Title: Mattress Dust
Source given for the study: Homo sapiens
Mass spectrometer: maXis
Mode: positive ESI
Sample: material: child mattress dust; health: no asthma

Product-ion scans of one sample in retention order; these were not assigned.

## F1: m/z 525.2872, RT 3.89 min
#mass,Int.
525.286,1.00

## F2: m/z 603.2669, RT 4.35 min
#mass,Int.
227.057,0.37
228.062,0.05
245.067,0.50
246.070,0.06
247.070,0.04
263.077,0.38
415.161,1.00
416.164,0.26
417.165,0.08
433.176,0.05

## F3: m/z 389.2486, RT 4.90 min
#mass,Int.
107.085,0.05
149.022,0.27
150.028,0.06
387.194,0.08
389.246,1.00

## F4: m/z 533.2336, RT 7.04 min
#mass,Int.
129.091,0.05
405.152,0.05
447.158,0.12
533.233,1.00

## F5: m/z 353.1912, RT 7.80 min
#mass,Int.
296.292,0.37
297.300,0.05
353.191,1.00

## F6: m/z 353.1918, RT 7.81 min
#mass,Int.
129.093,0.05
296.291,0.15
353.191,1.00

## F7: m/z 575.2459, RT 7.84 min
#mass,Int.
129.091,0.05
169.082,0.03
343.080,0.02
361.083,0.02
447.160,0.15
448.162,0.05
489.173,0.04
490.179,0.01
575.244,1.00

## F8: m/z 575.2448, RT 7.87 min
#mass,Int.
129.089,0.07
130.090,0.02
169.079,0.02
361.091,0.03
447.157,0.10
448.160,0.02
489.171,0.13
490.178,0.03
575.244,1.00

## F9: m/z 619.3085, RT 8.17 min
#mass,Int.
499.357,0.04
500.359,0.02
617.272,0.03
617.364,0.27
619.307,1.00

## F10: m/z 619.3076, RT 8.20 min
#mass,Int.
114.091,0.02
133.086,0.02
142.938,0.02
499.361,0.21
500.362,0.07
501.367,0.01
539.349,0.03
540.355,0.02
617.368,0.11
619.310,1.00

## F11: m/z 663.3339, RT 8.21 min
#mass,Int.
371.153,0.03
543.384,0.03
544.387,0.04
563.402,0.03
661.396,0.04
663.333,1.00

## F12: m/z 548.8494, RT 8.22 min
#mass,Int.
121.063,0.63
133.086,0.62
144.071,0.44
147.080,0.65
165.091,0.51
166.087,0.62
177.109,0.91
291.230,1.00
479.249,0.46
546.292,0.50

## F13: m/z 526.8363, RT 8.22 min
#mass,Int.
102.066,0.35
133.087,0.46
177.110,0.72
247.202,1.00
291.227,0.52
407.205,0.67
451.231,0.42
495.252,0.59
525.294,0.45

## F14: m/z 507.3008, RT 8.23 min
#mass,Int.
121.066,0.09
133.083,0.06
247.203,0.06
297.006,0.07
407.198,0.09
451.226,0.06
504.349,0.22
505.307,0.10
505.360,0.06
507.301,1.00

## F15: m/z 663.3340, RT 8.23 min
#mass,Int.
227.199,0.08
661.395,0.08
663.334,1.00

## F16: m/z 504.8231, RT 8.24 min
#mass,Int.
121.065,0.43
133.086,0.48
165.089,0.46
177.108,0.48
247.204,1.00
383.113,0.41
407.206,0.62
451.230,0.49
495.253,0.53
503.222,0.91

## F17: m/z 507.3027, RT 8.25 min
#mass,Int.
133.085,0.06
271.153,0.05
297.003,0.05
407.204,0.09
451.226,0.08
495.255,0.06
504.354,0.07
504.797,0.05
505.345,0.07
507.302,1.00

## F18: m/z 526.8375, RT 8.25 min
#mass,Int.
124.080,0.08
133.088,0.11
177.109,0.10
221.131,0.10
247.201,0.19
407.201,0.08
419.209,0.07
451.231,0.15
525.302,1.00

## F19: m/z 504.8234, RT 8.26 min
#mass,Int.
111.045,0.49
121.062,0.62
133.086,1.00
144.077,0.82
147.076,0.62
177.111,0.91
247.205,0.84
291.227,0.61
451.224,0.59
452.236,0.49

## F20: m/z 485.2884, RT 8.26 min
#mass,Int.
165.087,0.04
383.145,0.05
401.159,0.05
407.199,0.07
408.207,0.06
451.229,0.06
452.232,0.07
482.275,0.06
482.778,0.06
485.289,1.00

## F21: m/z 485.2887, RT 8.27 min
#mass,Int.
121.066,0.06
133.088,0.04
171.061,0.04
177.108,0.05
401.163,0.05
407.203,0.04
451.227,0.04
482.281,0.05
482.776,0.07
485.288,1.00

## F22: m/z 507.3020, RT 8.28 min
#mass,Int.
144.078,0.06
177.106,0.05
227.199,0.05
287.142,0.06
291.233,0.09
331.166,0.05
383.121,0.05
407.201,0.08
507.300,1.00

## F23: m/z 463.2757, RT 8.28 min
#mass,Int.
121.065,0.07
133.086,0.08
247.202,0.08
407.196,0.07
451.227,0.11
461.284,0.07
463.276,1.00

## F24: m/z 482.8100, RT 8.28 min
#mass,Int.
121.064,0.40
133.084,0.44
144.075,0.36
247.203,0.83
291.229,0.39
375.196,0.35
407.200,1.00
422.211,0.32
451.227,0.51
481.264,0.43

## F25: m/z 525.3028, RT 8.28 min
#mass,Int.
133.086,0.04
227.198,0.30
228.202,0.04
439.224,0.07
525.301,1.00

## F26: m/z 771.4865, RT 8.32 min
#mass,Int.
178.114,0.02
771.486,1.00

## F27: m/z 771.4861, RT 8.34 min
#mass,Int.
133.085,0.01
769.522,0.01
771.485,1.00

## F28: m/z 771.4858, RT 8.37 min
#mass,Int.
771.486,1.00

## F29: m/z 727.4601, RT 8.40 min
#mass,Int.
248.200,0.01
727.460,1.00

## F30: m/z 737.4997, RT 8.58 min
#mass,Int.
133.083,0.04
737.499,1.00

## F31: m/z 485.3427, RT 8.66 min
#mass,Int.
247.205,0.17
265.137,1.00
266.138,0.16
337.159,0.31
365.154,0.15
425.172,0.29
485.344,0.15

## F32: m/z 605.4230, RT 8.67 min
#mass,Int.
133.084,0.02
605.423,1.00

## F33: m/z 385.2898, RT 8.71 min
#mass,Int.
142.936,0.02
297.276,0.13
298.278,0.03
324.324,0.09
325.326,0.03
385.290,1.00

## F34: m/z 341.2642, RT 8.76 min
#mass,Int.
106.086,0.03
283.262,0.14
326.302,0.04
341.264,1.00

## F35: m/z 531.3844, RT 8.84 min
#mass,Int.
529.409,0.04
531.385,1.00

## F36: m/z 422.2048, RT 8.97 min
#mass,Int.
129.018,0.35
139.001,0.27
157.012,0.08
185.079,0.35
207.060,0.19
281.132,0.49
309.127,0.13
327.138,0.07
365.191,1.00
369.151,0.11

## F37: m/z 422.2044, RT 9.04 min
#mass,Int.
129.017,0.23
139.002,0.19
185.078,0.30
207.058,0.18
281.133,0.51
309.124,0.12
327.137,0.16
365.189,1.00
369.146,0.10
383.195,0.10

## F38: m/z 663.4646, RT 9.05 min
#mass,Int.
661.401,0.01
663.464,1.00

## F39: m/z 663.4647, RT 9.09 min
#mass,Int.
661.409,0.07
663.466,1.00

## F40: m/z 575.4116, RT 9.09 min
#mass,Int.
575.411,1.00

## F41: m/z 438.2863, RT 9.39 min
#mass,Int.
107.088,0.23
133.084,0.23
156.114,0.24
333.185,0.25
438.290,1.00

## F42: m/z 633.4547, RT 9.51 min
#mass,Int.
633.455,1.00

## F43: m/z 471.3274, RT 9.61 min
#mass,Int.
307.105,0.02
350.073,0.22
351.080,0.06
368.090,0.03
471.327,1.00

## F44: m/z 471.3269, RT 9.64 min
#mass,Int.
307.106,0.04
350.076,0.35
351.074,0.05
363.167,0.07
413.323,0.05
471.327,1.00

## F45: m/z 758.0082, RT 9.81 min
#mass,Int.
133.085,1.00
144.075,0.94
166.088,0.45
177.111,0.85
188.101,0.55
210.111,0.40
221.133,0.46
265.158,0.32
271.184,0.40
631.272,0.44

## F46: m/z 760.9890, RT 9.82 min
#mass,Int.
133.086,0.07
166.088,0.06
177.110,0.06
221.137,0.05
254.141,0.06
333.185,0.05
631.268,0.06
632.274,0.06
759.351,0.76
760.987,1.00

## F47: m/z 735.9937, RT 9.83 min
#mass,Int.
133.085,0.65
134.086,0.27
144.076,0.97
166.090,0.62
177.110,1.00
188.102,0.33
210.111,0.27
221.137,0.26
232.126,0.34
377.210,0.43

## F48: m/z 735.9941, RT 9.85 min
#mass,Int.
133.085,0.84
144.074,1.00
146.095,0.32
166.087,0.34
177.109,0.47
188.100,0.50
232.124,0.45
333.185,0.27
377.211,0.51
421.237,0.35

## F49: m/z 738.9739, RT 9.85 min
#mass,Int.
133.083,0.07
144.075,0.14
166.088,0.07
221.137,0.06
232.123,0.06
287.142,0.04
333.183,0.05
735.507,0.06
736.531,0.06
738.973,1.00

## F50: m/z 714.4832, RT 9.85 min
#mass,Int.
124.078,0.19
133.086,0.71
144.076,0.68
166.088,0.55
177.109,1.00
188.100,0.41
289.163,0.21
333.187,0.48
377.212,0.41
421.237,0.47

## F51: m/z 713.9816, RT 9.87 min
#mass,Int.
133.085,1.00
144.075,0.48
166.089,0.57
177.110,0.75
188.100,0.43
221.135,0.48
232.123,0.33
333.190,0.58
377.212,0.57
421.239,0.40

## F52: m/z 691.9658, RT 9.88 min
#mass,Int.
133.085,0.78
144.076,0.74
166.089,0.23
177.111,1.00
188.100,0.32
221.136,0.38
232.123,0.27
309.191,0.28
377.215,0.33
419.220,0.26

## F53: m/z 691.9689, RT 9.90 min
#mass,Int.
124.079,0.22
133.085,1.00
144.076,0.67
166.086,0.40
177.110,0.54
188.099,0.22
221.135,0.30
333.186,0.43
377.214,0.24
419.220,0.21

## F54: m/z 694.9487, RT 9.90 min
#mass,Int.
133.087,0.08
144.075,0.11
166.089,0.09
177.108,0.10
188.101,0.07
333.185,0.07
377.210,0.06
691.497,0.15
692.496,0.09
694.948,1.00

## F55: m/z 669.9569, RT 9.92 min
#mass,Int.
133.086,1.00
135.099,0.22
144.076,0.78
166.088,0.63
177.111,0.49
199.121,0.21
333.187,0.24
377.210,0.44
422.248,0.21
611.324,0.21

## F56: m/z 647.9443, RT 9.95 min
#mass,Int.
133.087,1.00
134.088,0.33
144.075,0.65
166.089,0.63
177.111,0.88
188.103,0.47
210.113,0.35
333.185,0.40
377.212,0.57
421.235,0.25

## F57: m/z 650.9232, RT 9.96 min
#mass,Int.
133.087,0.05
144.076,0.10
166.087,0.05
177.110,0.11
221.137,0.04
377.210,0.06
421.239,0.04
647.471,0.14
648.477,0.20
650.922,1.00

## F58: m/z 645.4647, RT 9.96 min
#mass,Int.
133.086,1.00
144.076,0.49
166.087,0.35
177.112,0.68
188.101,0.39
221.138,0.37
265.158,0.20
333.189,0.25
375.193,0.21
377.216,0.29

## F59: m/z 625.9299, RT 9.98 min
#mass,Int.
133.085,0.78
144.077,0.58
166.087,0.38
177.110,1.00
188.101,0.55
221.135,0.38
283.262,0.47
333.188,0.45
377.212,0.43
421.242,0.41

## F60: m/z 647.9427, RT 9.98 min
#mass,Int.
124.080,0.48
133.085,0.98
166.086,1.00
177.112,0.55
188.096,0.68
333.189,0.51
377.200,0.69
